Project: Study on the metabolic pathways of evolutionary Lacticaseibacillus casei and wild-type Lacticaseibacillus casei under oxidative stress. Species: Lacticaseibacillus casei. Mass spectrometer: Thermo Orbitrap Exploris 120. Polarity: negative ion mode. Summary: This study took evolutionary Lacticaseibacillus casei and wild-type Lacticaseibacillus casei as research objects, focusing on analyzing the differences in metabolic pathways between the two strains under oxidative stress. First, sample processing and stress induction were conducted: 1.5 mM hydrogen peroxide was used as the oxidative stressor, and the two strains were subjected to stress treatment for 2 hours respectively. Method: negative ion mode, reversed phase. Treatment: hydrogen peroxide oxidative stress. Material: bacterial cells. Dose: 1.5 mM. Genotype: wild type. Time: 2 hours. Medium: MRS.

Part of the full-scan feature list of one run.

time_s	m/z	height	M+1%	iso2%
217	429.2358	7.0e5	23	-
217	514.2887	5.7e5	20	-
217	487.2408	4.2e5	-	-
217	581.2951	1.7e6	29	20
217	525.2490	1.6e6	37	33
217	603.2789	8.3e5	27	-
217	715.2824	7.4e5	45	-
217	484.2416	4.8e5	-	-
217	869.4617	4.4e5	50	-
218	391.2100	1.8e6	16	-
218	565.1205	8.7e5	30	-
218	482.2142	8.5e5	23	-
218	153.0194	6.6e5	-	-
218	454.2311	5.1e5	-	-
218	736.3899	3.2e6	44	10
218	342.2399	3.1e6	18	-
218	186.1137	2.4e6	12	-
218	378.2167	1.4e6	20	35
218	423.2251	1.3e6	19	-
218	362.2087	8.3e5	21	-
218	250.0723	7.0e5	-	-
218	194.0460	6.5e5	15	-
218	492.2574	6.0e5	-	-
218	346.1409	5.3e5	25	-
218	592.2422	4.7e5	-	-
218	826.3274	4.6e5	45	-
218	665.3157	2.9e6	31	37
218	675.3457	2.0e6	37	10
218	236.0566	9.0e5	-	-
218	462.1716	6.8e5	-	-
218	263.1039	6.1e5	-	-
218	602.2105	5.6e5	32	-
218	640.3321	4.4e5	-	-
219	913.4879	8.9e5	44	15
219	427.2563	5.7e5	-	-
219	592.7365	5.2e5	57	-
219	317.1719	8.8e5	17	-
219	561.2779	7.5e5	30	-
219	257.1509	6.6e5	-	-
219	527.2257	6.4e5	32	-
219	566.7513	5.5e5	60	-
219	512.2370	5.3e5	31	-
219	601.2997	1.7e6	37	-
219	338.0883	1.4e6	17	-
219	227.1039	1.1e6	-	-
219	364.1879	9.1e5	19	-
219	560.2732	6.5e5	-	-
219	883.4484	5.9e5	95	-
219	559.2983	4.5e5	40	-
219	571.2886	4.4e5	35	-
219	411.2253	4.0e5	-	-
219	615.3152	7.9e5	48	-
219	526.3256	5.2e5	-	-
220	656.2979	2.5e6	71	-
220	625.3217	1.8e6	30	31
220	618.2789	9.9e5	36	-
220	755.3969	9.8e5	34	-
220	164.0718	8.4e5	-	-
220	244.0828	6.8e5	-	-
220	522.3301	5.4e5	40	-
220	535.1099	5.2e5	24	-
220	641.2975	5.1e5	28	-
220	635.3528	5.0e5	-	-
220	391.1975	4.2e5	-	-
220	957.5138	1.5e6	48	16
220	174.0773	1.5e6	-	-
220	207.0776	1.2e6	-	-
220	519.2105	7.2e5	26	-
220	348.1929	5.0e5	-	-
220	709.3429	2.9e6	36	37
220	334.1775	2.5e6	17	-
220	212.0930	1.6e6	11	-
220	657.3273	1.6e6	41	12
220	828.4001	9.0e5	41	12
220	411.2615	6.9e5	20	-
220	723.3332	4.6e5	35	-
220	188.0929	4.1e5	-	-
221	225.1134	1.5e6	16	-
221	202.1086	1.5e6	14	-
221	551.2842	1.5e6	28	-
221	397.2458	1.3e6	22	-
221	311.0807	1.1e6	18	33
221	551.2155	9.7e5	26	-
221	616.2454	3.2e6	34	-
221	390.1672	1.1e6	22	-
221	648.3018	4.9e5	57	-
221	597.2900	4.3e5	-	-
221	900.4485	3.3e6	44	14
221	392.1830	2.2e6	23	-
221	192.0668	8.0e5	-	-
221	669.3479	2.5e6	34	29
221	679.3766	1.1e6	32	-
221	718.3682	5.4e5	-	-
222	455.2152	1.5e6	22	-
222	530.2396	1.4e6	25	37
222	497.3352	1.3e6	32	-
222	378.2034	6.6e5	20	-
222	514.3251	4.6e5	26	-
222	753.3696	3.0e6	38	42
222	849.4715	1.4e6	45	-
